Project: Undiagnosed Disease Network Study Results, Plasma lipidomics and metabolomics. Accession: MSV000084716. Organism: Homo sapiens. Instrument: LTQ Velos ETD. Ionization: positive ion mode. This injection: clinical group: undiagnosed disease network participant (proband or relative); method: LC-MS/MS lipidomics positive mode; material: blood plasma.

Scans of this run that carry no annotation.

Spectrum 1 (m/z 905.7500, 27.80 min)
less abundant, 5-25% at m/z 621.5506 599.5585 603.5994 601.5804 624.5908 887.8105 627.5833 626.5700.
abundant, >25% at m/z 623.5637 625.5604 649.5455.

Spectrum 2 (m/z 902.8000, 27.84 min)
low abundance, <5% at m/z 606.5919 607.5771.
less abundant, 5-25% at m/z 601.5642 629.5737 867.8530 884.9619 628.5635 579.5547 578.5242 600.5515 577.5833.
abundant, >25% at m/z 885.8114 603.5710 602.5461 605.5706 604.5793.

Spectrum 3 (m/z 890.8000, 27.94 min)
less abundant, 5-25% at m/z 601.5576 617.5723 616.5906 872.8337 855.7762 576.5329 577.5352.
abundant, >25% at m/z 591.5627 873.8153 590.5475 603.5404 602.5558 593.5652 592.5518 605.5456 589.5544 604.5345.

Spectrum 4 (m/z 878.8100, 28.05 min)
less abundant, 5-25% at m/z 603.6150 861.7875 860.8030.
abundant, >25% at m/z 578.6022 579.4931 604.5875 577.6837 605.5180.

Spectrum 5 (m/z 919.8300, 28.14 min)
low abundance, <5% at m/z 663.8134 638.6600.
less abundant, 5-25% at m/z 636.8394 579.6843 614.7545 639.5717 807.7291 662.6850 631.6922 563.4304 903.0297 587.6554 652.6961 872.7200.
abundant, >25% at m/z 902.0730.

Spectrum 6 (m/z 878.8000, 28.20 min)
less abundant, 5-25% at m/z 603.6364 581.5330 576.5552 580.5573.
abundant, >25% at m/z 579.5132 578.5436 605.5535 604.5609 577.5589 861.7444.

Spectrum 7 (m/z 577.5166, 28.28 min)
low abundance, <5% at m/z 137.0510 151.0629 221.2511 163.1849 123.1071 121.1114.
less abundant, 5-25% at m/z 247.2117 321.2459 503.4735 135.0567 165.0817 149.0612.
abundant, >25% at m/z 577.5237 265.2143 239.2031 313.2581.

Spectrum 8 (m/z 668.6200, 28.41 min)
less abundant, 5-25% at m/z 651.5671.
abundant, >25% at m/z 370.2674 371.3071 369.2578.

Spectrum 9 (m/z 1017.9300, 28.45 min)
low abundance, <5% at m/z 729.6806.
less abundant, 5-25% at m/z 647.6867 493.4673 565.5137.
abundant, >25% at m/z 369.3530 649.6488.

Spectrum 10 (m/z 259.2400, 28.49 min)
low abundance, <5% at m/z 176.1251.
less abundant, 5-25% at m/z 231.2785 177.1719 217.2150 95.1067 109.0850 135.0901 121.0993 165.1202 107.1239 151.1744 123.1077 137.1481 81.1173 105.1357.
abundant, >25% at m/z 203.2169 147.0930 189.1969 133.0604 175.1587 163.1557 149.1373 161.1385.

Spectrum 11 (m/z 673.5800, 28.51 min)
low abundance, <5% at m/z 369.3514 371.3579.
less abundant, 5-25% at m/z 305.2356 370.3552.
abundant, >25% at m/z 673.5803 303.2295 304.2326.

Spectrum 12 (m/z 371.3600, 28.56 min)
less abundant, 5-25% at m/z 273.3267 231.2505 191.2252.
abundant, >25% at m/z 244.2777 245.2118 288.2836 289.2658 162.1035 204.1490 216.1770 260.2437 234.2047 259.2432 190.1453 258.2318 261.2584 148.1164 136.1277 274.2905 205.2181 163.1424 161.1311 275.3285 150.1001 217.2091 203.1952 149.1099 220.2114 147.1093 135.0968 175.1584 243.2483 248.2383 177.1422 189.1842 287.3322.
